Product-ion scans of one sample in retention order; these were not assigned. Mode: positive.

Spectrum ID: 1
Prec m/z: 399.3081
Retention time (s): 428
ProductMz | Relative intensity
:-: | :-:
109.1042 | 61
195.1231 | 59
275.0067 | 48
276.2127 | 60
281.2535 | 63
311.2905 | 241
312.2966 | 99
313.2948 | 53
316.6631 | 49
358.1794 | 52
368.2920 | 61
397.2839 | 89
397.3152 | 78
399.3070 | 999

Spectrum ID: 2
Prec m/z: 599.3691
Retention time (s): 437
ProductMz | Relative intensity
:-: | :-:
283.2639 | 701
284.2657 | 760
341.2676 | 686
384.7395 | 775
411.2397 | 730
461.8779 | 671
556.9969 | 701
566.3174 | 701
571.3063 | 775
596.9341 | 775
597.3505 | 686
597.3990 | 730
597.4522 | 999
597.6920 | 760

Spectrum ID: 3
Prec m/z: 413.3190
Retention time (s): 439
ProductMz | Relative intensity
:-: | :-:
105.1043 | 888
114.0551 | 647
125.1643 | 684
151.1400 | 721
226.1579 | 999
229.2384 | 795
231.1780 | 832
241.1888 | 980
280.2032 | 851
283.2398 | 666
365.8593 | 610
370.3462 | 795
371.3530 | 795
411.3003 | 740

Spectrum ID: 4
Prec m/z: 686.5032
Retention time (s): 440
ProductMz | Relative intensity
:-: | :-:
105.0716 | 730
133.0836 | 589
255.2316 | 999
288.1616 | 602
291.1594 | 615
359.2501 | 640
397.2180 | 615
416.2354 | 717
623.4473 | 987
654.4714 | 730
667.8953 | 640
670.1913 | 820
684.3003 | 679
686.5067 | 987

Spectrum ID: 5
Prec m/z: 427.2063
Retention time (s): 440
ProductMz | Relative intensity
:-: | :-:
101.0607 | 115
180.8827 | 138
187.1435 | 141
213.0340 | 93
247.2502 | 135
259.1864 | 125
283.3129 | 98
311.2984 | 105
339.2037 | 93
372.2245 | 138
409.3480 | 98
415.2362 | 103
425.2101 | 188
427.2056 | 999

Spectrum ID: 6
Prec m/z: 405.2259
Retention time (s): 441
ProductMz | Relative intensity
:-: | :-:
185.0881 | 87
211.1355 | 89
232.8813 | 114
240.9812 | 105
249.0719 | 126
323.2272 | 89
325.1157 | 103
325.2720 | 999
326.2710 | 281
327.2815 | 123
331.0496 | 101
344.2442 | 105
392.0185 | 130
403.2770 | 94

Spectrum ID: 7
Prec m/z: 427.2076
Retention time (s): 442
ProductMz | Relative intensity
:-: | :-:
142.9372 | 92
316.9742 | 110
329.1908 | 100
336.3140 | 113
367.9133 | 123
368.2150 | 143
371.2498 | 97
388.2642 | 110
393.3082 | 110
398.3212 | 120
408.2213 | 118
411.3639 | 97
425.3184 | 118
427.2087 | 999

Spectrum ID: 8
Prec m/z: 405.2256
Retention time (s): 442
ProductMz | Relative intensity
:-: | :-:
126.1546 | 228
240.0552 | 354
273.0952 | 268
279.1474 | 291
281.2496 | 220
307.1894 | 252
313.2786 | 330
316.2093 | 299
325.2751 | 999
326.2710 | 260
357.2790 | 370
360.0533 | 283
385.3088 | 268
403.2484 | 354

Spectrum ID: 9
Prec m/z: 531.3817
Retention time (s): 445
ProductMz | Relative intensity
:-: | :-:
125.1018 | 129
192.1788 | 111
202.7811 | 120
257.7946 | 123
310.3022 | 147
325.2955 | 114
357.2192 | 129
399.2914 | 117
435.2146 | 129
514.3124 | 141
514.8316 | 111
529.2963 | 147
529.3778 | 233
531.3829 | 999

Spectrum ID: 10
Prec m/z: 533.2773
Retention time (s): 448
ProductMz | Relative intensity
:-: | :-:
282.1084 | 89
306.0848 | 89
389.1749 | 147
419.1564 | 94
420.1579 | 112
421.1545 | 142
433.1493 | 534
434.1549 | 211
437.1251 | 123
447.1718 | 98
501.3102 | 86
516.3093 | 86
530.3532 | 98
533.2776 | 999

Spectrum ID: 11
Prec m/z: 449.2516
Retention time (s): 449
ProductMz | Relative intensity
:-: | :-:
149.0527 | 98
215.1428 | 81
229.9962 | 79
295.1976 | 85
316.1320 | 97
321.9730 | 100
369.2323 | 81
369.2956 | 999
370.2973 | 170
409.1996 | 78
414.3042 | 93
442.3064 | 81
447.3479 | 102
449.2578 | 129

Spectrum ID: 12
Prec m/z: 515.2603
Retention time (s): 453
ProductMz | Relative intensity
:-: | :-:
142.9411 | 68
187.1222 | 59
277.1763 | 60
286.1245 | 56
306.2838 | 52
349.7061 | 60
373.2745 | 55
417.9997 | 54
482.3096 | 55
503.2693 | 54
512.1038 | 74
512.3065 | 60
513.3262 | 88
515.2621 | 999

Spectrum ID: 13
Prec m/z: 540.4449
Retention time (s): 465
ProductMz | Relative intensity
:-: | :-:
133.0844 | 261
133.0999 | 161
177.1155 | 252
221.1394 | 236
286.2905 | 180
287.1520 | 227
327.2001 | 217
398.2424 | 186
420.7505 | 164
435.3701 | 167
457.3633 | 164
480.0308 | 161
523.4199 | 999
525.4200 | 255

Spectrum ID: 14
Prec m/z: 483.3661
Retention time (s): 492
ProductMz | Relative intensity
:-: | :-:
123.1215 | 99
125.0971 | 126
162.8332 | 101
171.1009 | 241
227.1310 | 124
240.1074 | 113
334.6587 | 105
446.5136 | 113
452.3057 | 289
453.2893 | 95
454.8543 | 130
481.3327 | 97
481.8145 | 97
483.3676 | 999

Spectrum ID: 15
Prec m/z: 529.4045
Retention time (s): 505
ProductMz | Relative intensity
:-: | :-:
124.0823 | 54
133.0861 | 79
155.0914 | 61
166.0883 | 133
177.1121 | 91
207.7824 | 60
221.1412 | 57
232.1256 | 87
258.1556 | 55
377.2174 | 85
468.3284 | 53
526.8611 | 61
527.3594 | 58
529.4041 | 999

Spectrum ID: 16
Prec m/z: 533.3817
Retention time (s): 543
ProductMz | Relative intensity
:-: | :-:
151.9613 | 51
184.9185 | 56
338.7328 | 42
363.8417 | 45
393.2945 | 46
395.2264 | 48
435.6775 | 53
463.3520 | 42
473.3579 | 50
528.3063 | 48
530.3853 | 65
531.3493 | 287
531.8528 | 167
533.3841 | 999

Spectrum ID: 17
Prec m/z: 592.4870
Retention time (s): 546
ProductMz | Relative intensity
:-: | :-:
171.1391 | 336
194.1874 | 368
216.9215 | 320
235.1318 | 368
255.1653 | 360
287.1556 | 432
524.8199 | 368
560.3889 | 432
589.4003 | 584
589.7444 | 392
590.0173 | 384
590.3601 | 472
590.3931 | 799
592.4924 | 999

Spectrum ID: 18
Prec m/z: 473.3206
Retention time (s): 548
ProductMz | Relative intensity
:-: | :-:
121.0260 | 297
137.8997 | 306
149.0816 | 396
158.8327 | 405
158.9582 | 378
221.1066 | 351
315.7707 | 396
329.6930 | 351
365.3791 | 342
455.3813 | 468
470.3928 | 999
471.2879 | 360
471.3257 | 630
471.3914 | 297

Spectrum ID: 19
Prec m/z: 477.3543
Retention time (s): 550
ProductMz | Relative intensity
:-: | :-:
173.9324 | 237
270.9749 | 305
271.3256 | 198
398.9417 | 186
433.8954 | 310
439.8735 | 119
440.1073 | 271
453.3582 | 192
457.0568 | 181
474.3213 | 327
474.9736 | 254
475.3125 | 480
475.3954 | 384
477.3578 | 999

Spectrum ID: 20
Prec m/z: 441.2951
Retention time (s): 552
ProductMz | Relative intensity
:-: | :-:
176.1017 | 59
177.0511 | 112
256.7822 | 90
265.0929 | 128
316.1560 | 96
322.8477 | 87
352.7449 | 131
358.1408 | 121
411.6745 | 93
429.0862 | 90
439.3342 | 87
441.3015 | 999

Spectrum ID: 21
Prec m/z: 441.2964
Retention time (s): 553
ProductMz | Relative intensity
:-: | :-:
90.8766 | 235
226.9503 | 452
236.9782 | 43
260.1581 | 269
308.1108 | 356
309.2858 | 269
313.3454 | 269
371.1692 | 304
434.4337 | 226
439.3239 | 487
441.2993 | 999

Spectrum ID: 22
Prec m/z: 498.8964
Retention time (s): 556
ProductMz | Relative intensity
:-: | :-:
92.1274 | 223
106.9751 | 233
158.9667 | 247
201.9935 | 262
226.9514 | 689
276.1458 | 228
294.9433 | 242
320.8802 | 238
362.9244 | 999
363.9255 | 218
430.9169 | 373
437.4463 | 213
496.3322 | 369
497.3188 | 514

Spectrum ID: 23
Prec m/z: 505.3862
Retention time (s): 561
ProductMz | Relative intensity
:-: | :-:
131.0663 | 176
216.9187 | 214
249.1763 | 157
284.3364 | 257
373.2747 | 166
379.2317 | 128
410.7357 | 176
437.3897 | 133
441.3363 | 157
502.3461 | 162
502.8617 | 185
503.3563 | 171
503.8367 | 209
505.3909 | 999

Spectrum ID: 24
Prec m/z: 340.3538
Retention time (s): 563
ProductMz | Relative intensity
:-: | :-:
126.9987 | 92
136.0849 | 98
137.1340 | 100
158.9580 | 132
186.1998 | 169
204.0525 | 89
208.1412 | 166
226.9541 | 77
251.2343 | 121
281.1794 | 89
283.1653 | 121
304.3041 | 77
338.3396 | 126
340.3554 | 999

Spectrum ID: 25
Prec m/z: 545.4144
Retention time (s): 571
ProductMz | Relative intensity
:-: | :-:
135.0051 | 383
226.9529 | 278
298.3411 | 368
355.2953 | 556
383.3216 | 346
469.3754 | 293
477.3344 | 330
481.3827 | 278
541.8386 | 353
542.3553 | 300
542.5662 | 481
543.3800 | 353
543.5495 | 263
545.4127 | 999

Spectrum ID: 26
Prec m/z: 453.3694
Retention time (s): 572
ProductMz | Relative intensity
:-: | :-:
123.1130 | 698
138.1311 | 302
178.9898 | 999
233.0817 | 207
241.1851 | 622
243.1705 | 736
273.1839 | 716
383.0539 | 585
393.3554 | 509
394.3627 | 962
415.2604 | 358
421.1867 | 716
451.3297 | 603
453.3659 | 566

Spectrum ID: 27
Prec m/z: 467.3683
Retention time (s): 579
ProductMz | Relative intensity
:-: | :-:
78.0013 | 9
145.9558 | 50
176.0488 | 52
260.9579 | 68
289.1784 | 21
352.7971 | 49
398.3922 | 71
434.3587 | 75
465.2403 | 23
465.3391 | 40
465.3909 | 45
465.4378 | 45
465.6569 | 63
467.3682 | 999

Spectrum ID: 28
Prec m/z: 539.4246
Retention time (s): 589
ProductMz | Relative intensity
:-: | :-:
200.9494 | 212
405.3398 | 236
471.3059 | 184
499.3919 | 165
523.7260 | 217
527.4722 | 353
533.2338 | 198
536.4374 | 240
536.6190 | 184
536.8616 | 231
537.3669 | 184
537.6088 | 457
537.8621 | 420
539.4265 | 999

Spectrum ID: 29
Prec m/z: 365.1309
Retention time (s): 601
ProductMz | Relative intensity
:-: | :-:
158.9636 | 324
291.2954 | 94
296.9136 | 299
365.1334 | 999

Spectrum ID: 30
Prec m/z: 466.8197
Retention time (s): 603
ProductMz | Relative intensity
:-: | :-:
146.0980 | 599
190.9035 | 321
203.0618 | 339
268.3178 | 43
329.6898 | 226
362.1907 | 348
430.2835 | 313
464.1860 | 113
465.0741 | 191
465.2844 | 895
466.8139 | 999

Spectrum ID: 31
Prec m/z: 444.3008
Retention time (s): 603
ProductMz | Relative intensity
:-: | :-:
109.0979 | 462
240.2220 | 537
243.1491 | 405
259.9724 | 462
307.1723 | 471
318.1841 | 339
376.8830 | 415
397.2539 | 311
405.3275 | 358
425.3148 | 443
433.9741 | 358
438.7804 | 377
441.2645 | 434
444.3070 | 999

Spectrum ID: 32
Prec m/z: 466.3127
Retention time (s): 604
ProductMz | Relative intensity
:-: | :-:
190.9779 | 101
211.1041 | 95
232.9243 | 104
283.1627 | 119
295.1190 | 98
372.2100 | 147
397.2423 | 76
398.8982 | 76
416.2800 | 165
439.8612 | 134
447.1502 | 205
452.2911 | 134
463.2993 | 183
466.3178 | 999

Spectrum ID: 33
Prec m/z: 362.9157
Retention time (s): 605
ProductMz | Relative intensity
:-: | :-:
144.0150 | 978
199.8528 | 361
209.1192 | 701
209.8653 | 914
214.0174 | 404
226.9546 | 680
232.0623 | 893
297.8743 | 999
319.9085 | 468
344.7953 | 617
344.9616 | 744
360.3145 | 638
361.3239 | 617

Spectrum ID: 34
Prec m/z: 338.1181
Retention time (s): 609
ProductMz | Relative intensity
:-: | :-:
77.9400 | 585
214.9153 | 999
216.9626 | 547
218.8576 | 811
231.1266 | 829
274.9705 | 717
306.2211 | 283
324.2593 | 302
336.1579 | 547

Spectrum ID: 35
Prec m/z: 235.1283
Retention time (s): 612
ProductMz | Relative intensity
:-: | :-:
90.8996 | 55
158.9283 | 505
170.0174 | 373
197.0219 | 439
210.0123 | 494
213.9533 | 384
214.9093 | 505
216.9595 | 516
235.1310 | 999

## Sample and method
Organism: Homo sapiens
Acquired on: maXis
Preparation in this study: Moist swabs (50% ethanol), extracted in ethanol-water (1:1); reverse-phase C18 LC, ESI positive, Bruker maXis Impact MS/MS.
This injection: method: electrospray ionization (positive), C18 reverse phase, maXis Impact; clinical group: healthy; extract: ethanol-water (1:1); material: skin swab
Title: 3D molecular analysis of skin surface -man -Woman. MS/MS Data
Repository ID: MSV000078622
